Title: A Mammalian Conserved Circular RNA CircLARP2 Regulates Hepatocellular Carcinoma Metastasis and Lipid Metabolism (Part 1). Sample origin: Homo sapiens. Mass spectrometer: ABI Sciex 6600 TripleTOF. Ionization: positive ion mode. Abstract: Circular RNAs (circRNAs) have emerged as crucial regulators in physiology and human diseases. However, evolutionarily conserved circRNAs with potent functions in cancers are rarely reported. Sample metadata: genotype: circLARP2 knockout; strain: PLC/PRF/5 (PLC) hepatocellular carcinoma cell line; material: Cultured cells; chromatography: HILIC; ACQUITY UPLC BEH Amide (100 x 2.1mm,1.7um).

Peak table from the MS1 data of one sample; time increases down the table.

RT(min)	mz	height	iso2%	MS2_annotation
2.83	115.068	2.7e4	-
2.84	268.103	4.1e6	1
2.84	269.105	4.0e5	1
2.84	398.323	8.3e4	-	CAR 16:1, C23H43NO4 [M+H]+
2.86	136.061	2.7e5	-
2.86	398.148	2.2e4	-
2.88	372.310	1.3e5	4
2.89	210.132	3.4e4	-
2.89	290.124	2.2e4	-
2.90	508.372	2.1e4	-
2.91	152.070	2.9e4	-
2.92	703.575	8.6e5	8
2.92	701.557	1.5e5	-	C39H78N2O6P+
2.93	689.555	6.5e4	13
2.93	184.073	5.4e4	3
2.96	675.541	1.3e5	10	SM 32:1;O2, C37H75N2O6P [M+H]+
2.97	309.125	8.3e4	6
2.98	344.279	2.8e4	-
2.98	506.356	2.5e4	-
2.99	466.327	2.8e4	-
3.01	480.342	1.0e5	5	C24H51NO6P+
3.03	164.056	3.4e4	-	C6H5N5O [M+H]+
3.03	166.072	2.0e4	4
3.06	550.383	2.4e4	23
3.07	568.340	1.9e5	-	LPC 22:6, C30H50NO7P [M+H]+
3.07	570.351	5.9e4	12	LPC 22:5, C30H52NO7P [M+H]+
3.08	544.338	1.1e5	-	C26H52NNaO7P+
3.08	546.352	3.5e4	-
3.09	524.368	3.0e5	3
3.10	522.354	1.5e6	-	LPC 18:1, C26H52NO7P [M+H]+
3.11	468.304	2.3e4	-
3.12	438.296	2.7e4	5	LPE O-16:1, C21H44NO6P [M+H]+
3.12	510.353	2.7e4	10
3.13	520.337	8.5e4	-
3.13	508.338	4.4e4	-
3.14	496.340	1.6e6	3
3.14	309.127	2.7e5	4
3.17	494.323	5.3e5	-
3.18	217.105	3.8e4	3
3.19	526.288	2.2e4	-
3.21	468.307	1.1e5	3	LPC 14:0, C22H46NO7P [M+H]+
3.22	74.095	1.6e5	-
3.22	480.306	3.0e4	-	LPE 18:1, C23H46NO7P [M+H]+
3.22	388.225	2.0e4	-
3.25	238.107	2.8e4	2	N-lactoyl-phenylalanine, C12H15NO4 [M+H]+
3.25	233.095	2.1e4	-
3.29	627.533	1.9e5	21
3.29	625.518	1.4e5	-	C39H70NaO4+
3.31	599.503	4.3e4	-
3.32	601.517	3.1e4	-
3.35	603.534	7.4e4	9
3.35	174.077	2.8e4	-
3.36	575.502	3.8e4	-
3.37	160.075	3.5e4	-
3.40	277.118	4.5e4	-
3.40	158.117	2.2e4	-
3.41	229.028	5.1e4	-	C8H9N2O4S+
3.42	183.021	2.3e4	5
3.48	247.107	1.3e5	-	N-Acetyltryptophan, C13H14N2O3 [M+H]+
3.48	201.102	4.6e4	-
3.48	229.096	3.8e4	-
3.48	188.070	3.4e4	-
3.48	205.096	2.5e4	-
3.52	104.106	3.3e6	-
3.52	243.183	2.4e4	-
3.57	219.079	2.5e4	6	C8H15N2O3S+
3.61	137.045	3.4e5	-
3.73	189.134	3.3e4	-
3.74	233.059	4.2e4	-	C8H13N2O4S+
3.78	137.070	2.8e5	-	C7H9N2O+
3.78	254.102	2.5e5	2	C12H16NO5+
3.78	332.164	1.7e5	5
3.78	208.097	1.4e5	-	C11H14NO3+
3.78	236.091	2.5e4	-
3.79	224.092	2.2e5	2
3.79	136.075	2.2e5	-
3.79	178.086	2.1e5	-
3.79	182.080	1.8e5	-
3.79	210.079	1.3e5	-
3.79	206.081	5.1e4	-
3.79	165.054	4.6e4	-
3.79	205.063	3.3e4	-
3.79	119.048	2.3e4	-	C8H7O+
3.79	91.053	2.1e4	-
3.80	215.048	1.2e5	4
3.80	169.060	4.2e4	-
3.86	232.092	2.1e4	-
3.87	247.173	4.5e4	2
3.88	191.047	4.0e5	-	C6H11N2O3S+
3.88	88.021	3.4e4	5	C3H6NS+
3.88	174.021	2.4e4	-
3.90	257.073	2.1e4	-
3.91	273.047	2.2e4	10
3.92	246.170	4.2e5	-
3.95	233.058	4.8e4	-
3.99	256.104	7.2e4	2
3.99	235.074	4.5e4	4	C8H15N2O4S+
3.99	294.059	2.8e4	-
4.02	276.048	3.3e4	7
4.04	308.970	4.0e4	15
